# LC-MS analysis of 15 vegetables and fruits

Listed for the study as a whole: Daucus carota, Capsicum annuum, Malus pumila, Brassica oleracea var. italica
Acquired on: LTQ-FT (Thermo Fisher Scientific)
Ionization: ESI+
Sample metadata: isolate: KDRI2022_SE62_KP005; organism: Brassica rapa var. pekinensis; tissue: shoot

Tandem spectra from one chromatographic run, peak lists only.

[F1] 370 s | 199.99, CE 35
idx | m/z | I
----- | ----- | -----
1 | 181.96 | 48
2 | 158.85 | 1000

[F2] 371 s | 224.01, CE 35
idx | m/z | I
----- | ----- | -----
1 | 207.98 | 261
2 | 206.98 | 216
3 | 205.95 | 236
4 | 200.82 | 98
5 | 196.03 | 55
6 | 182.86 | 1000
7 | 178.12 | 69
8 | 167.96 | 51

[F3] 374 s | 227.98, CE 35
idx | m/z | I
----- | ----- | -----
1 | 210.05 | 52
2 | 186.88 | 1000
3 | 182.00 | 43

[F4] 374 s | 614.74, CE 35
idx | m/z | I
----- | ----- | -----
1 | 601.61 | 1000
2 | 587.16 | 186
3 | 577.84 | 145
4 | 573.57 | 276
5 | 571.03 | 358
6 | 568.79 | 206

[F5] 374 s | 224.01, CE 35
idx | m/z | I
----- | ----- | -----
1 | 214.69 | 48
2 | 208.01 | 222
3 | 206.93 | 201
4 | 205.95 | 240
5 | 200.79 | 42
6 | 195.95 | 81
7 | 182.83 | 1000
8 | 177.87 | 77

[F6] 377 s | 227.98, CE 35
idx | m/z | I
----- | ----- | -----
1 | 210.07 | 48
2 | 186.82 | 1000

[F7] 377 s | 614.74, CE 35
idx | m/z | I
----- | ----- | -----
1 | 614.94 | 295
2 | 604.78 | 634
3 | 596.67 | 1000
4 | 592.13 | 695
5 | 586.59 | 296
6 | 560.74 | 170
7 | 499.30 | 192
8 | 442.40 | 245
9 | 408.78 | 101
10 | 359.20 | 227
11 | 355.31 | 299

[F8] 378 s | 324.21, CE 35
idx | m/z | I
----- | ----- | -----
1 | 269.12 | 1000
2 | 268.12 | 317

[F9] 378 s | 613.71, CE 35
idx | m/z | I
----- | ----- | -----
1 | 605.24 | 180
2 | 599.37 | 1000
3 | 595.82 | 552
4 | 594.87 | 371
5 | 588.04 | 740
6 | 568.12 | 398
7 | 567.24 | 474
8 | 440.86 | 143
9 | 378.98 | 176
10 | 356.91 | 257
11 | 356.29 | 479
12 | 355.28 | 192

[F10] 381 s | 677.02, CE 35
idx | m/z | I
----- | ----- | -----
1 | 640.89 | 1000
2 | 638.71 | 647
3 | 635.85 | 439
4 | 629.82 | 955
5 | 622.87 | 422
6 | 618.61 | 626
7 | 596.49 | 835
8 | 423.56 | 577

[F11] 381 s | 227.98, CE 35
idx | m/z | I
----- | ----- | -----
1 | 210.01 | 67
2 | 186.89 | 1000

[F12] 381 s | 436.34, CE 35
idx | m/z | I
----- | ----- | -----
1 | 418.94 | 70
2 | 395.95 | 52
3 | 392.08 | 1000
4 | 390.96 | 292

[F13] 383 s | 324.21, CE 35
idx | m/z | I
----- | ----- | -----
1 | 269.16 | 1000
2 | 268.13 | 340

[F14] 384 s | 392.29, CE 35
idx | m/z | I
----- | ----- | -----
1 | 392.49 | 52
2 | 374.62 | 154
3 | 350.88 | 81
4 | 350.24 | 71
5 | 346.97 | 184
6 | 304.55 | 88
7 | 279.99 | 250
8 | 279.02 | 193
9 | 261.54 | 164
10 | 260.27 | 56
11 | 167.99 | 126
12 | 166.92 | 219
13 | 149.96 | 436
14 | 148.90 | 1000

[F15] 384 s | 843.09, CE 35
idx | m/z | I
----- | ----- | -----
1 | 796.58 | 338
2 | 760.56 | 307
3 | 713.52 | 1000
4 | 660.44 | 394

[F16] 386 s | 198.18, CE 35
idx | m/z | I
----- | ----- | -----
1 | 180.07 | 345
2 | 156.95 | 260
3 | 128.08 | 303
4 | 120.97 | 548
5 | 113.96 | 391
6 | 110.95 | 346
7 | 106.97 | 556
8 | 99.90 | 267
9 | 96.91 | 1000
10 | 94.93 | 571
11 | 92.94 | 407
12 | 82.83 | 888
13 | 80.89 | 399
14 | 68.90 | 444

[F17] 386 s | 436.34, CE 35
idx | m/z | I
----- | ----- | -----
1 | 418.89 | 63
2 | 392.16 | 1000
3 | 391.39 | 203

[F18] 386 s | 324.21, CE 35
idx | m/z | I
----- | ----- | -----
1 | 269.20 | 1000
2 | 268.17 | 309
3 | 213.05 | 40

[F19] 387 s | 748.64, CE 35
idx | m/z | I
----- | ----- | -----
1 | 731.39 | 1000
2 | 723.69 | 223
3 | 721.47 | 198

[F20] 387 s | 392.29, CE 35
idx | m/z | I
----- | ----- | -----
1 | 374.06 | 95
2 | 351.03 | 90
3 | 347.52 | 48
4 | 346.84 | 77
5 | 334.27 | 78
6 | 279.85 | 132
7 | 278.84 | 72
8 | 261.71 | 40
9 | 260.58 | 44
10 | 166.89 | 149
11 | 149.94 | 507
12 | 148.91 | 1000

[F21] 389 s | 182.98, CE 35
idx | m/z | I
----- | ----- | -----
1 | 141.87 | 1000

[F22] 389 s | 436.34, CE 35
idx | m/z | I
----- | ----- | -----
1 | 392.10 | 1000
2 | 391.25 | 212
3 | 279.95 | 40

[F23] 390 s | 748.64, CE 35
idx | m/z | I
----- | ----- | -----
1 | 748.35 | 609
2 | 735.85 | 446
3 | 730.66 | 817
4 | 718.73 | 563
5 | 712.85 | 353
6 | 710.22 | 196
7 | 705.37 | 659
8 | 701.71 | 314
9 | 688.87 | 228
10 | 678.54 | 119
11 | 645.02 | 1000

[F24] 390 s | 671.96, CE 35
idx | m/z | I
----- | ----- | -----
1 | 653.87 | 262
2 | 648.03 | 740
3 | 628.48 | 281
4 | 625.19 | 1000
5 | 623.76 | 683
6 | 615.88 | 656
7 | 598.57 | 442
8 | 573.79 | 478
9 | 356.34 | 349

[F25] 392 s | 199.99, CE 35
idx | m/z | I
----- | ----- | -----
1 | 182.06 | 55
2 | 158.78 | 1000

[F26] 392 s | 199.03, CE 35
idx | m/z | I
----- | ----- | -----
1 | 180.88 | 853
2 | 163.05 | 394
3 | 158.01 | 532
4 | 120.84 | 479
5 | 114.01 | 312
6 | 110.95 | 1000
7 | 106.91 | 448
8 | 96.91 | 958
9 | 94.96 | 352
10 | 92.92 | 294
11 | 83.96 | 292
12 | 82.89 | 798
13 | 80.95 | 496
14 | 68.95 | 471

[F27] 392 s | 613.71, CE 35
idx | m/z | I
----- | ----- | -----
1 | 604.69 | 1000
2 | 579.25 | 177
3 | 567.58 | 348
4 | 534.65 | 334
5 | 530.75 | 368
6 | 529.68 | 190
7 | 485.77 | 112
8 | 434.31 | 465
9 | 355.18 | 305
10 | 267.95 | 229

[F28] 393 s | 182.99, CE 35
idx | m/z | I
----- | ----- | -----
1 | 141.84 | 1000

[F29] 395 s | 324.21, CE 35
idx | m/z | I
----- | ----- | -----
1 | 268.12 | 1000

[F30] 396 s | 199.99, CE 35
idx | m/z | I
----- | ----- | -----
1 | 182.02 | 61
2 | 158.83 | 1000

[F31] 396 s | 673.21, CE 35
idx | m/z | I
----- | ----- | -----
1 | 664.97 | 313
2 | 631.56 | 1000
3 | 600.77 | 678
4 | 584.83 | 395

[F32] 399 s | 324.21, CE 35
idx | m/z | I
----- | ----- | -----
1 | 268.08 | 1000

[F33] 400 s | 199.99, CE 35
idx | m/z | I
----- | ----- | -----
1 | 182.06 | 51
2 | 158.82 | 1000

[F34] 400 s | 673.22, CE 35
idx | m/z | I
----- | ----- | -----
1 | 670.08 | 1000
2 | 655.08 | 857
3 | 653.20 | 693
4 | 636.73 | 238
5 | 627.37 | 916
6 | 521.14 | 285

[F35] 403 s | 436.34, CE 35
idx | m/z | I
----- | ----- | -----
1 | 390.97 | 1000

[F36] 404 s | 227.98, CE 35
idx | m/z | I
----- | ----- | -----
1 | 209.99 | 63
2 | 186.85 | 1000

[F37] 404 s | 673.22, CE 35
idx | m/z | I
----- | ----- | -----
1 | 654.56 | 255
2 | 649.69 | 1000
3 | 631.45 | 705
4 | 616.67 | 979
5 | 557.65 | 217
6 | 556.82 | 256
7 | 537.00 | 141

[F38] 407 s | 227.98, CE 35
idx | m/z | I
----- | ----- | -----
1 | 210.05 | 43
2 | 186.90 | 1000

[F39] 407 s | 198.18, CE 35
idx | m/z | I
----- | ----- | -----
1 | 179.98 | 289
2 | 156.89 | 224
3 | 128.06 | 217
4 | 120.86 | 385
5 | 113.93 | 257
6 | 110.94 | 348
7 | 106.85 | 448
8 | 99.96 | 289
9 | 96.82 | 1000
10 | 94.92 | 341
11 | 92.91 | 378
12 | 82.86 | 888
13 | 80.85 | 363
14 | 68.87 | 425

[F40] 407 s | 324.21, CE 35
idx | m/z | I
----- | ----- | -----
1 | 269.12 | 1000
2 | 268.08 | 301

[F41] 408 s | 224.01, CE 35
idx | m/z | I
----- | ----- | -----
1 | 207.98 | 288
2 | 207.11 | 194
3 | 205.96 | 241
4 | 200.72 | 41
5 | 196.08 | 105
6 | 182.79 | 1000
7 | 177.95 | 137

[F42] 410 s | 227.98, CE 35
idx | m/z | I
----- | ----- | -----
1 | 210.00 | 45
2 | 186.88 | 1000

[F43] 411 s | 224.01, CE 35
idx | m/z | I
----- | ----- | -----
1 | 210.00 | 92
2 | 208.03 | 409
3 | 207.06 | 194
4 | 205.90 | 343
5 | 200.84 | 50
6 | 196.06 | 91
7 | 182.82 | 1000
8 | 179.90 | 44
9 | 177.98 | 58
10 | 149.91 | 44

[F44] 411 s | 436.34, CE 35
idx | m/z | I
----- | ----- | -----
1 | 425.31 | 67
2 | 421.80 | 70
3 | 392.04 | 1000
4 | 390.89 | 140
5 | 279.92 | 47

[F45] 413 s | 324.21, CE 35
idx | m/z | I
----- | ----- | -----
1 | 269.12 | 1000
2 | 268.11 | 316

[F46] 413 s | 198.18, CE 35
idx | m/z | I
----- | ----- | -----
1 | 180.01 | 353
2 | 156.07 | 171
3 | 128.09 | 343
4 | 121.03 | 386
5 | 114.00 | 293
6 | 110.93 | 492
7 | 106.85 | 460
8 | 99.97 | 231
9 | 96.98 | 859
10 | 94.91 | 469
11 | 93.00 | 367
12 | 82.85 | 1000
13 | 80.96 | 446
14 | 68.92 | 491

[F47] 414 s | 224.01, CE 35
idx | m/z | I
----- | ----- | -----
1 | 208.01 | 347
2 | 207.07 | 208
3 | 206.01 | 258
4 | 196.02 | 106
5 | 182.94 | 1000
6 | 178.07 | 133
7 | 164.06 | 45

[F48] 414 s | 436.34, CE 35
idx | m/z | I
----- | ----- | -----
1 | 418.99 | 73
2 | 402.97 | 42
3 | 395.22 | 66
4 | 392.05 | 1000
5 | 391.38 | 419

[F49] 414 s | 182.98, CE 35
idx | m/z | I
----- | ----- | -----
1 | 141.78 | 1000

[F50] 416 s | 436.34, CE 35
idx | m/z | I
----- | ----- | -----
1 | 419.08 | 78
2 | 397.87 | 43
3 | 395.64 | 66
4 | 392.15 | 1000
5 | 391.29 | 198
6 | 260.27 | 43

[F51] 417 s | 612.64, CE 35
idx | m/z | I
----- | ----- | -----
1 | 595.42 | 248
2 | 575.69 | 229
3 | 567.42 | 170
4 | 556.89 | 349
5 | 549.03 | 170
6 | 544.57 | 232
7 | 542.90 | 703
8 | 540.14 | 293
9 | 499.99 | 248
10 | 484.27 | 1000
11 | 343.19 | 267
12 | 282.08 | 228

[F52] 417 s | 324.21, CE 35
idx | m/z | I
----- | ----- | -----
1 | 307.07 | 42
2 | 269.13 | 1000
3 | 268.09 | 292

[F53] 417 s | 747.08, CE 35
idx | m/z | I
----- | ----- | -----
1 | 733.27 | 1000
2 | 705.86 | 165
3 | 700.49 | 230
4 | 684.52 | 399
5 | 600.22 | 604
6 | 588.94 | 303

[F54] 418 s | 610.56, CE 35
idx | m/z | I
----- | ----- | -----
1 | 594.35 | 979
2 | 587.28 | 777
3 | 568.83 | 310
4 | 563.99 | 521
5 | 477.55 | 377
6 | 407.42 | 403
7 | 367.60 | 243
8 | 355.88 | 309
9 | 354.93 | 854
10 | 284.21 | 287
11 | 266.81 | 1000
12 | 250.98 | 516

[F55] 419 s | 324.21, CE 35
idx | m/z | I
----- | ----- | -----
1 | 268.12 | 1000

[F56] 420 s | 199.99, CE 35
idx | m/z | I
----- | ----- | -----
1 | 181.99 | 60
2 | 158.79 | 1000

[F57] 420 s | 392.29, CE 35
idx | m/z | I
----- | ----- | -----
1 | 374.12 | 84
2 | 351.03 | 212
3 | 347.14 | 226
4 | 327.68 | 54
5 | 312.11 | 83
6 | 280.02 | 186
7 | 278.92 | 145
8 | 262.01 | 72
9 | 261.27 | 83
10 | 251.21 | 56
11 | 167.77 | 126
12 | 167.00 | 312
13 | 149.96 | 776
14 | 148.92 | 1000

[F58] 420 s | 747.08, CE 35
idx | m/z | I
----- | ----- | -----
1 | 700.95 | 984
2 | 689.68 | 422
3 | 677.41 | 1000
4 | 642.82 | 834

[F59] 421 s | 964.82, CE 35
idx | m/z | I
----- | ----- | -----
1 | 946.07 | 1000

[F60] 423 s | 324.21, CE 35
idx | m/z | I
----- | ----- | -----
1 | 268.10 | 1000
